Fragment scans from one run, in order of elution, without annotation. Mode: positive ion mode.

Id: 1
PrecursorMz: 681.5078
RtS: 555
ms2:
- {mz: 115.1115, intensity: 9.5}
- {mz: 117.0919, intensity: 4.4}
- {mz: 173.1521, intensity: 4.5}
- {mz: 337.1054, intensity: 7.1}
- {mz: 365.1347, intensity: 8.0}
- {mz: 656.4995, intensity: 3.7}
- {mz: 670.0054, intensity: 3.6}
- {mz: 670.5137, intensity: 4.3}
- {mz: 671.0060, intensity: 4.1}
- {mz: 677.4534, intensity: 4.7}
- {mz: 677.9509, intensity: 9.5}
- {mz: 678.4508, intensity: 6.7}
- {mz: 678.5267, intensity: 100.0}
- {mz: 678.9556, intensity: 5.9}
- {mz: 679.0272, intensity: 82.6}
- {mz: 679.4554, intensity: 3.9}
- {mz: 679.5280, intensity: 44.4}
- {mz: 681.5038, intensity: 33.7}

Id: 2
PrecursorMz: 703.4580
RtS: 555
ms2:
- {mz: 117.0925, intensity: 11.0}
- {mz: 226.9508, intensity: 12.4}
- {mz: 227.1887, intensity: 10.0}
- {mz: 289.2358, intensity: 11.7}
- {mz: 329.2651, intensity: 8.3}
- {mz: 338.9973, intensity: 7.6}
- {mz: 365.1349, intensity: 46.2}
- {mz: 366.1378, intensity: 13.8}
- {mz: 655.9907, intensity: 9.0}
- {mz: 669.4654, intensity: 100.0}
- {mz: 669.9653, intensity: 81.7}
- {mz: 670.4666, intensity: 28.6}
- {mz: 670.9670, intensity: 24.5}
- {mz: 692.0059, intensity: 7.9}
- {mz: 696.8281, intensity: 8.6}
- {mz: 700.0332, intensity: 7.9}
- {mz: 700.5223, intensity: 21.4}
- {mz: 701.0283, intensity: 14.1}

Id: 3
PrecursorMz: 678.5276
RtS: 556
ms2:
- {mz: 115.1107, intensity: 1.8}
- {mz: 117.0907, intensity: 1.9}
- {mz: 173.1537, intensity: 6.8}
- {mz: 231.1953, intensity: 2.2}
- {mz: 233.1758, intensity: 1.8}
- {mz: 312.7522, intensity: 1.8}
- {mz: 337.1028, intensity: 3.1}
- {mz: 365.1340, intensity: 3.9}
- {mz: 655.9979, intensity: 1.9}
- {mz: 666.9647, intensity: 2.1}
- {mz: 670.0108, intensity: 5.2}
- {mz: 670.5101, intensity: 2.0}
- {mz: 674.9726, intensity: 15.2}
- {mz: 675.4749, intensity: 18.4}
- {mz: 675.9756, intensity: 12.2}
- {mz: 676.4752, intensity: 5.1}
- {mz: 676.9816, intensity: 3.1}
- {mz: 678.5260, intensity: 100.0}

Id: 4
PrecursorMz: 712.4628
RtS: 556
ms2:
- {mz: 117.0516, intensity: 8.4}
- {mz: 177.0873, intensity: 8.4}
- {mz: 227.2012, intensity: 9.4}
- {mz: 231.1089, intensity: 9.1}
- {mz: 247.0555, intensity: 11.2}
- {mz: 265.2474, intensity: 8.4}
- {mz: 313.2060, intensity: 11.2}
- {mz: 367.1467, intensity: 8.7}
- {mz: 642.6440, intensity: 11.2}
- {mz: 656.5090, intensity: 12.2}
- {mz: 661.2283, intensity: 9.1}
- {mz: 669.4642, intensity: 100.0}
- {mz: 669.9676, intensity: 69.9}
- {mz: 670.4689, intensity: 24.8}
- {mz: 687.4388, intensity: 9.4}
- {mz: 687.9265, intensity: 9.1}
- {mz: 710.5226, intensity: 11.2}
- {mz: 712.4545, intensity: 43.0}

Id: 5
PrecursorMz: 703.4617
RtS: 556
ms2:
- {mz: 269.7119, intensity: 6.6}
- {mz: 277.9631, intensity: 7.1}
- {mz: 327.7624, intensity: 7.4}
- {mz: 365.1359, intensity: 20.8}
- {mz: 667.9786, intensity: 6.3}
- {mz: 668.4669, intensity: 6.6}
- {mz: 669.4661, intensity: 100.0}
- {mz: 669.9698, intensity: 77.2}
- {mz: 670.4673, intensity: 47.7}
- {mz: 670.9711, intensity: 15.1}
- {mz: 671.4774, intensity: 7.9}
- {mz: 677.4514, intensity: 6.3}
- {mz: 682.4180, intensity: 6.6}
- {mz: 684.4416, intensity: 6.3}
- {mz: 700.5234, intensity: 19.2}
- {mz: 701.0177, intensity: 13.1}
- {mz: 701.5256, intensity: 15.3}
- {mz: 703.4516, intensity: 12.6}

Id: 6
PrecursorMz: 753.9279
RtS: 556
ms2:
- {mz: 119.0932, intensity: 4.7}
- {mz: 280.1851, intensity: 4.7}
- {mz: 291.2206, intensity: 4.7}
- {mz: 306.7513, intensity: 4.7}
- {mz: 314.2801, intensity: 4.9}
- {mz: 447.8750, intensity: 4.9}
- {mz: 489.6960, intensity: 5.2}
- {mz: 600.8873, intensity: 4.9}
- {mz: 669.4665, intensity: 100.0}
- {mz: 669.9651, intensity: 76.4}
- {mz: 670.4658, intensity: 24.1}
- {mz: 670.9716, intensity: 10.3}
- {mz: 672.0133, intensity: 5.6}
- {mz: 677.4462, intensity: 8.2}
- {mz: 680.9437, intensity: 7.7}
- {mz: 703.4446, intensity: 5.2}
- {mz: 750.2938, intensity: 5.4}
- {mz: 752.0656, intensity: 5.4}

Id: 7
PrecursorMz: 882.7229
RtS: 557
ms2:
- {mz: 145.1229, intensity: 100.0}
- {mz: 146.1226, intensity: 15.6}
- {mz: 217.1796, intensity: 35.1}
- {mz: 289.2386, intensity: 47.7}
- {mz: 290.2368, intensity: 18.7}
- {mz: 361.2955, intensity: 23.3}
- {mz: 433.3505, intensity: 22.5}
- {mz: 434.3591, intensity: 20.6}
- {mz: 505.4071, intensity: 11.5}
- {mz: 506.4175, intensity: 18.3}
- {mz: 578.4737, intensity: 16.4}
- {mz: 669.4693, intensity: 34.0}
- {mz: 669.9689, intensity: 28.2}
- {mz: 670.4616, intensity: 10.7}
- {mz: 711.9619, intensity: 13.0}
- {mz: 754.4495, intensity: 14.1}
- {mz: 865.7023, intensity: 27.5}
- {mz: 882.7194, intensity: 48.5}

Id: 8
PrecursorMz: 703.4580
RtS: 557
ms2:
- {mz: 283.2519, intensity: 7.8}
- {mz: 365.1357, intensity: 23.9}
- {mz: 366.1335, intensity: 7.5}
- {mz: 447.8903, intensity: 7.8}
- {mz: 568.9528, intensity: 7.5}
- {mz: 656.0037, intensity: 8.5}
- {mz: 664.0587, intensity: 10.2}
- {mz: 669.4621, intensity: 100.0}
- {mz: 669.6293, intensity: 8.2}
- {mz: 669.9662, intensity: 84.6}
- {mz: 670.4681, intensity: 27.3}
- {mz: 670.9741, intensity: 24.9}
- {mz: 684.4556, intensity: 8.9}
- {mz: 699.9467, intensity: 9.2}
- {mz: 700.0208, intensity: 9.2}
- {mz: 701.0211, intensity: 9.6}
- {mz: 701.4914, intensity: 17.1}
- {mz: 703.4558, intensity: 20.5}

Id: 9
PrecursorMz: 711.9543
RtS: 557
ms2:
- {mz: 117.0890, intensity: 10.4}
- {mz: 173.1520, intensity: 8.8}
- {mz: 191.0224, intensity: 14.0}
- {mz: 214.1554, intensity: 9.2}
- {mz: 227.1935, intensity: 8.8}
- {mz: 286.2545, intensity: 10.4}
- {mz: 366.1395, intensity: 18.0}
- {mz: 483.8052, intensity: 9.2}
- {mz: 541.3261, intensity: 9.2}
- {mz: 669.4633, intensity: 100.0}
- {mz: 669.9669, intensity: 87.6}
- {mz: 670.4620, intensity: 50.0}
- {mz: 672.4980, intensity: 9.6}
- {mz: 687.9222, intensity: 12.4}
- {mz: 709.5527, intensity: 11.2}
- {mz: 710.0367, intensity: 9.6}
- {mz: 710.4451, intensity: 10.0}
- {mz: 711.9558, intensity: 64.0}

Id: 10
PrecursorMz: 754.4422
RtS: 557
ms2:
- {mz: 133.0811, intensity: 5.5}
- {mz: 143.1023, intensity: 5.2}
- {mz: 334.1571, intensity: 6.4}
- {mz: 447.3561, intensity: 5.5}
- {mz: 561.4185, intensity: 5.2}
- {mz: 668.4927, intensity: 8.1}
- {mz: 668.9662, intensity: 5.5}
- {mz: 669.1354, intensity: 5.5}
- {mz: 669.4633, intensity: 100.0}
- {mz: 669.9650, intensity: 86.2}
- {mz: 670.4679, intensity: 39.2}
- {mz: 670.9712, intensity: 13.3}
- {mz: 677.4671, intensity: 5.7}
- {mz: 680.4511, intensity: 5.5}
- {mz: 711.9547, intensity: 8.3}
- {mz: 712.9539, intensity: 5.5}
- {mz: 750.4083, intensity: 5.2}
- {mz: 754.4450, intensity: 11.9}

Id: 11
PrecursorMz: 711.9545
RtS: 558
ms2:
- {mz: 173.1509, intensity: 8.6}
- {mz: 178.0789, intensity: 6.4}
- {mz: 315.1267, intensity: 6.1}
- {mz: 365.4061, intensity: 5.4}
- {mz: 366.1418, intensity: 9.1}
- {mz: 387.3119, intensity: 6.6}
- {mz: 553.8785, intensity: 5.7}
- {mz: 656.4927, intensity: 6.4}
- {mz: 669.4639, intensity: 100.0}
- {mz: 669.9647, intensity: 51.9}
- {mz: 670.4653, intensity: 34.4}
- {mz: 670.9789, intensity: 16.0}
- {mz: 677.4431, intensity: 7.1}
- {mz: 690.6595, intensity: 5.9}
- {mz: 709.0787, intensity: 5.9}
- {mz: 709.4404, intensity: 7.9}
- {mz: 709.5076, intensity: 5.7}
- {mz: 711.9541, intensity: 64.8}

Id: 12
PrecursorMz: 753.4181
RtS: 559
ms2:
- {mz: 204.0648, intensity: 4.8}
- {mz: 231.2118, intensity: 3.8}
- {mz: 337.0985, intensity: 5.5}
- {mz: 510.9388, intensity: 3.8}
- {mz: 575.5352, intensity: 4.1}
- {mz: 611.4312, intensity: 3.8}
- {mz: 669.1561, intensity: 6.5}
- {mz: 669.4629, intensity: 100.0}
- {mz: 669.9661, intensity: 65.3}
- {mz: 670.4672, intensity: 31.1}
- {mz: 670.5403, intensity: 6.2}
- {mz: 670.9705, intensity: 14.1}
- {mz: 677.9434, intensity: 4.0}
- {mz: 678.9532, intensity: 4.1}
- {mz: 680.9543, intensity: 6.9}
- {mz: 734.8750, intensity: 4.1}
- {mz: 750.4118, intensity: 6.2}
- {mz: 750.9346, intensity: 6.2}

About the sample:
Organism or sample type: Homo sapiens
MS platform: maXis
Study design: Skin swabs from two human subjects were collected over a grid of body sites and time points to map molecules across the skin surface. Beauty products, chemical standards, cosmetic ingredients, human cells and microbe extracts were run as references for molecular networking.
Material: skin swab
Data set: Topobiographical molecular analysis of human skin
